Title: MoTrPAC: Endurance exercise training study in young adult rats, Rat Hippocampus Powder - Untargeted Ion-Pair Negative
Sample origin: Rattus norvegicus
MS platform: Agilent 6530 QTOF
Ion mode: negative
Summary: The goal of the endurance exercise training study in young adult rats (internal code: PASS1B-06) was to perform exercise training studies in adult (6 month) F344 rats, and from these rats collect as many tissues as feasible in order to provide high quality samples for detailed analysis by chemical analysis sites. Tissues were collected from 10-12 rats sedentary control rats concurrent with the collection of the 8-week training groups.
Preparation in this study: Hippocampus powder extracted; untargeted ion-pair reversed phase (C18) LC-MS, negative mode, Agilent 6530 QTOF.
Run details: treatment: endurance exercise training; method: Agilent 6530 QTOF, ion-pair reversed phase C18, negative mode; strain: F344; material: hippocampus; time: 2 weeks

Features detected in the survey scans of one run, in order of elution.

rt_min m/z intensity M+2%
1.25 596.164 2.2e3 -
1.25 528.107 2.0e3 -
1.25 653.122 1.9e3 -
1.27 459.141 2.4e3 -
1.27 537.007 2.4e3 -
1.27 1141.268 1.6e3 -
1.28 394.106 1.9e3 -
1.30 364.093 2.6e3 -
1.30 466.124 2.1e3 -
1.30 464.077 1.3e3 -
1.30 645.250 1.2e3 -
1.30 993.309 9.9e2 -
1.32 601.203 3.6e3 -
1.32 470.134 1.6e3 -
1.32 664.305 1.1e3 -
1.33 407.201 3.5e3 -
1.33 1073.394 3.2e3 28
1.33 276.132 2.7e3 -
1.33 669.339 2.5e3 -
1.33 1193.618 2.0e3 -
1.33 664.212 1.0e3 -
1.35 1079.448 2.8e3 -
1.37 1045.010 4.6e3 -
1.37 464.248 3.5e3 -
1.37 589.262 3.0e3 -
1.37 988.524 2.8e3 -
1.37 283.114 2.6e3 -
1.37 299.089 1.4e3 -
1.37 1085.505 1.0e3 -
1.37 555.168 1.0e3 -
1.38 472.178 1.6e3 -
1.40 307.074 3.5e3 -
1.40 173.093 2.0e3 -
1.42 909.300 3.8e3 -
1.42 899.353 3.5e3 -
1.42 617.149 2.6e3 -
1.42 448.094 2.1e3 -
1.42 820.278 2.0e3 -
1.42 369.099 1.4e3 -
1.43 830.230 4.0e3 -
1.43 422.050 3.4e3 -
1.43 506.144 3.1e3 -
1.43 758.167 3.1e3 -
1.43 899.187 2.7e3 -
1.43 835.159 2.6e3 -
1.43 867.254 2.2e3 -
1.43 694.139 2.1e3 -
1.43 941.234 2.0e3 -
1.43 1056.176 1.7e3 -
1.43 915.158 1.6e3 -
1.43 774.138 1.6e3 -
1.43 1102.315 1.5e3 -
1.43 890.245 1.4e3 -
1.43 59.015 1.2e3 -
1.43 1098.222 1.1e3 -
1.45 78.960 4.8e3 -
1.45 746.135 4.5e3 -
1.45 971.249 4.1e3 -
1.45 1018.224 3.0e3 -
1.45 1112.265 2.8e3 -
1.45 242.081 2.7e3 -
1.45 563.069 2.2e3 -
1.45 1181.222 2.2e3 -
1.45 486.080 2.0e3 -
1.45 1040.206 2.0e3 -
1.45 1159.241 1.9e3 -
1.45 1197.191 1.6e3 -
1.45 502.053 1.5e3 -
1.45 998.159 1.4e3 -
1.45 566.163 1.2e3 -
1.45 976.175 1.1e3 -
1.45 1154.310 1.1e3 -
1.47 925.107 3.4e3 -
1.47 810.165 2.4e3 -
1.47 1108.171 2.0e3 -
1.47 425.146 1.3e3 -
1.47 993.229 1.3e3 -
1.47 1150.219 1.2e3 -
1.47 857.138 1.2e3 -
1.48 1169.191 4.6e3 23
1.48 951.183 3.1e3 -
1.48 826.135 1.9e3 -
1.48 1134.247 1.7e3 -
1.48 116.073 1.7e3 -
1.48 989.134 1.4e3 -
1.48 477.971 1.2e3 -
1.50 1191.173 4.5e3 -
1.50 627.098 4.4e3 -
1.50 1066.125 3.4e3 -
1.50 1092.202 3.4e3 -
1.50 643.070 3.1e3 -
1.50 314.029 3.1e3 -
1.50 967.155 2.2e3 -
1.50 1114.183 1.3e3 -
1.50 649.082 1.2e3 -
1.50 173.010 1.2e3 -
1.50 1094.122 1.0e3 -
1.52 1050.154 4.7e3 -
1.52 303.013 4.2e3 -
1.52 1072.138 2.5e3 -
1.52 669.145 1.9e3 -
1.52 943.076 1.6e3 -
1.52 1130.155 1.4e3 -
1.52 802.059 1.3e3 -
1.52 1109.174 1.1e3 -
1.52 1148.133 9.9e2 -
1.53 784.089 3.7e3 -
1.53 931.118 2.0e3 -
1.53 973.167 1.5e3 -
1.53 985.125 1.3e3 -
1.53 282.034 1.2e3 -
1.53 1126.141 1.1e3 -
1.53 1045.060 9.7e2 -
1.55 947.089 2.2e3 35
1.55 1029.175 1.8e3 -
1.55 1106.074 1.6e3 -
1.55 1084.091 1.4e3 54
1.55 1062.025 1.3e3 -
1.55 760.007 1.0e3 -
1.55 1128.058 1.0e3 -
1.57 986.126 4.1e3 -
1.57 1088.107 2.5e3 -
1.57 174.041 2.2e3 -
1.57 318.988 1.8e3 -
1.58 460.004 3.2e3 -
1.58 1192.172 1.7e3 -
1.58 1051.155 1.3e3 -
1.58 222.015 1.2e3 -
1.58 1104.077 1.1e3 -
1.60 601.021 3.9e3 -
1.60 883.059 3.4e3 14
1.60 726.070 3.3e3 -
1.60 1127.144 2.7e3 24
1.60 1165.096 2.6e3 -
1.60 806.070 1.8e3 -
1.60 1042.048 1.3e3 -
1.60 1193.094 1.1e3 -
1.60 901.026 1.1e3 -
1.60 1126.060 1.1e3 -
1.62 1149.126 4.0e3 -
1.62 1008.107 3.8e3 -
1.62 867.089 3.7e3 -
1.62 1024.078 2.8e3 -
1.62 1171.109 2.8e3 -
1.62 764.025 2.6e3 -
1.62 1030.091 2.2e3 -
1.62 1187.080 2.1e3 -
1.62 790.099 1.6e3 -
1.62 1110.089 1.5e3 -
1.62 921.013 1.4e3 -
1.62 1064.027 1.3e3 -
1.62 953.099 1.1e3 -
1.62 779.994 1.1e3 -
1.62 1061.017 1.0e3 -
1.62 942.995 9.8e2 -
1.62 1068.123 9.7e2 -
1.63 585.051 3.5e3 -
1.63 742.041 3.1e3 -
1.63 1046.061 2.6e3 -
1.63 965.056 1.3e3 -
1.63 781.990 1.1e3 -
1.63 618.990 1.0e3 -
1.65 905.041 2.8e3 -
1.65 1068.043 2.1e3 -
1.65 889.072 2.0e3 -
1.65 748.052 1.9e3 -
1.65 923.010 1.4e3 -
1.65 969.070 1.2e3 -
1.65 1086.006 1.2e3 -
1.65 1150.046 9.9e2 -
1.67 239.937 2.0e3 -
1.67 607.033 2.0e3 -
1.67 466.013 1.9e3 -
1.67 786.005 1.8e3 -
1.67 927.025 1.7e3 -
1.67 1090.022 1.5e3 -
1.67 1052.070 1.2e3 -
1.67 911.053 1.1e3 -
1.67 1166.002 9.8e2 -
1.68 383.098 2.5e3 -
1.68 623.005 2.2e3 -
1.68 1084.014 1.8e3 -
1.68 644.987 1.5e3 -
1.68 949.003 1.4e3 -
1.68 828.052 1.2e3 -
1.68 1105.993 1.1e3 -
1.70 243.063 2.4e3 -
1.70 481.987 1.3e3 -
1.70 665.050 1.3e3 -
1.70 986.958 9.9e2 -
1.77 956.975 1.1e3 -
1.77 319.982 1.0e3 -
1.78 111.021 3.2e3 -
1.78 605.977 1.1e3 -
1.78 158.940 1.0e3 -
1.80 148.044 2.2e3 -
1.80 375.137 1.5e3 -
1.80 491.015 1.3e3 -
1.80 306.034 1.1e3 -
1.80 464.021 9.7e2 -
1.82 319.077 2.8e3 -
1.82 230.047 2.4e3 -
1.82 477.064 1.4e3 -
1.82 395.063 1.1e3 -
1.82 476.058 1.0e3 -
1.82 577.042 9.8e2 -
1.83 470.040 1.9e3 -
1.83 488.011 1.4e3 -
1.83 388.037 1.4e3 -
1.83 570.015 1.2e3 -
1.85 982.995 3.7e3 -
1.85 141.017 3.1e3 -
1.85 1115.988 1.3e3 -
1.85 1165.985 1.2e3 -
1.85 233.022 1.0e3 -
1.85 646.001 1.0e3 -
1.87 146.966 1.2e3 -
1.87 99.927 1.1e3 -
1.87 552.042 1.1e3 -
1.87 401.985 1.0e3 -
1.88 663.977 1.4e3 -
1.88 560.988 1.0e3 -
1.88 478.984 1.0e3 -
1.90 143.991 2.0e3 -
1.90 656.949 1.4e3 -
1.90 398.982 1.2e3 -
1.90 496.956 1.1e3 -
1.90 562.987 1.0e3 -
1.92 556.972 2.5e3 40
1.92 480.986 1.8e3 -
1.92 474.969 1.7e3 -
1.92 463.012 1.5e3 -
1.92 654.946 1.1e3 -
1.92 374.992 9.8e2 -
1.93 545.013 1.3e3 -
1.93 456.994 1.2e3 -
1.95 580.984 1.1e3 -
1.95 299.007 1.0e3 -
1.97 234.974 1.4e3 -
1.97 516.956 1.1e3 -
1.98 234.957 2.1e3 -
1.98 966.001 1.6e3 -
1.98 621.003 1.5e3 -
2.00 720.973 1.0e3 -
2.02 451.039 1.9e3 -
2.02 414.979 1.6e3 -
2.02 495.001 1.4e3 -
2.02 1034.989 9.8e2 -
2.03 397.007 3.5e3 -
2.03 293.052 2.6e3 -
2.03 321.019 1.5e3 -
2.03 609.058 1.3e3 -
2.03 592.938 1.2e3 -
2.03 615.043 1.1e3 -
2.05 496.978 1.3e3 -
2.05 416.975 1.1e3 -
2.05 473.021 1.0e3 -
2.05 315.003 9.6e2 -
2.07 463.018 1.5e3 -
2.07 533.034 1.5e3 -
2.07 554.998 1.4e3 -
2.07 220.009 1.3e3 -
2.07 505.000 1.1e3 -
2.07 648.978 1.1e3 -
2.07 408.962 1.0e3 -
2.07 590.959 1.0e3 -
2.07 596.979 1.0e3 -
2.07 726.997 9.7e2 -
2.08 479.004 2.0e3 -
2.08 490.965 1.9e3 -
2.08 638.973 1.5e3 -
2.08 732.940 1.1e3 -
2.10 539.001 1.2e3 -
2.10 598.958 1.1e3 -
2.10 956.971 1.0e3 -
2.18 180.066 3.1e3 -
2.18 236.003 1.3e3 -
2.18 383.124 1.2e3 -
2.20 333.143 2.5e3 -
2.20 415.147 1.5e3 -
2.22 530.190 2.1e3 -
2.22 486.220 2.0e3 -
2.22 491.133 2.0e3 -
2.22 250.951 1.8e3 -
2.22 562.206 1.6e3 -
2.22 497.150 1.3e3 -
2.22 304.103 1.2e3 -
2.22 689.278 1.0e3 -
2.23 480.204 1.8e3 -
2.23 568.224 1.5e3 -
2.23 612.192 1.4e3 -
2.23 599.142 1.1e3 -
2.23 683.266 1.1e3 -
2.23 567.114 9.7e2 -
2.27 325.041 1.6e3 -
2.27 152.029 1.3e3 -
2.27 621.127 1.1e3 -
2.27 620.117 1.1e3 -
2.28 534.086 1.5e3 -
2.28 480.983 1.3e3 -
2.30 452.083 2.3e3 -
2.30 528.069 1.5e3 -
2.30 376.098 1.2e3 -
2.30 463.012 1.2e3 -
2.32 628.041 1.9e3 -
2.32 623.131 1.7e3 -
2.32 687.160 1.1e3 -
2.32 710.043 1.1e3 -
2.32 548.040 9.7e2 -
2.33 212.090 2.9e3 -
2.33 529.175 1.8e3 -
2.33 605.159 1.8e3 -
2.33 470.055 1.8e3 -
2.33 705.129 1.7e3 -
2.33 546.041 1.7e3 -
2.33 215.064 1.6e3 -
2.33 288.077 1.4e3 -
2.35 523.156 3.0e3 -
2.35 447.172 2.9e3 -
2.35 699.115 1.5e3 -
2.35 682.256 1.3e3 -
2.35 770.188 1.2e3 -
2.35 424.135 1.2e3 -
2.35 543.121 1.1e3 -
2.35 453.191 1.1e3 -
2.35 588.210 1.1e3 -
2.35 465.144 1.0e3 -
2.37 365.169 3.2e3 -
2.37 594.228 3.1e3 -
2.37 441.153 3.1e3 -
2.37 665.303 2.8e3 -
2.37 612.201 2.6e3 -
2.37 541.127 2.4e3 -
2.37 459.124 2.4e3 -
2.37 448.193 1.8e3 -
2.37 694.204 1.8e3 -
2.37 676.233 1.7e3 -
2.37 569.186 1.3e3 -
2.37 753.326 1.2e3 -
2.37 776.208 1.1e3 -
2.37 100.934 1.1e3 -
2.37 614.196 1.0e3 -
2.38 518.245 3.8e3 -
2.38 512.225 3.3e3 -
2.38 583.298 2.6e3 -
2.38 530.198 2.3e3 -
2.38 671.321 2.2e3 -
2.38 494.109 1.9e3 -
2.38 725.176 1.5e3 -
2.38 536.216 1.5e3 -
2.38 765.274 1.5e3 -
2.38 618.221 1.4e3 -
2.38 878.254 1.4e3 -
2.38 417.066 1.3e3 -
2.38 742.395 1.3e3 -
2.38 576.158 1.1e3 -
2.38 712.242 1.1e3 -
2.40 359.150 3.5e3 -
2.40 714.245 2.9e3 64
2.40 631.219 2.7e3 -
2.40 567.189 2.7e3 -
2.40 589.318 2.6e3 -
2.40 289.184 2.5e3 -
2.40 555.232 2.4e3 -
2.40 718.258 2.0e3 -
2.40 565.183 2.0e3 -
2.40 600.249 1.9e3 -
2.40 665.159 1.8e3 -
2.40 543.198 1.8e3 -
2.40 607.289 1.8e3 -
2.40 683.274 1.7e3 -
2.40 432.073 1.6e3 -
2.40 601.266 1.6e3 -
2.40 524.264 1.5e3 -
2.40 110.025 1.4e3 -
2.40 867.320 1.4e3 -
2.40 569.090 1.3e3 -
2.40 454.215 1.3e3 -
2.40 550.214 1.3e3 -
2.40 656.171 1.3e3 -
2.40 747.304 1.3e3 -
2.40 873.340 1.2e3 -
2.40 610.202 1.2e3 -
2.40 616.219 1.2e3 -
2.40 855.370 1.2e3 -
2.40 566.176 1.2e3 -
2.40 535.107 1.1e3 -
2.40 688.185 1.1e3 -
2.40 949.323 1.0e3 -
2.42 130.087 3.4e3 -
2.42 430.076 3.3e3 -
2.42 702.292 3.1e3 -
2.42 696.273 3.1e3 -
2.42 402.158 3.0e3 -
2.42 558.164 3.0e3 -
2.42 643.173 2.8e3 73
2.42 564.180 2.2e3 -
2.42 442.262 2.0e3 -
2.42 720.267 1.8e3 -
2.42 559.165 1.8e3 -
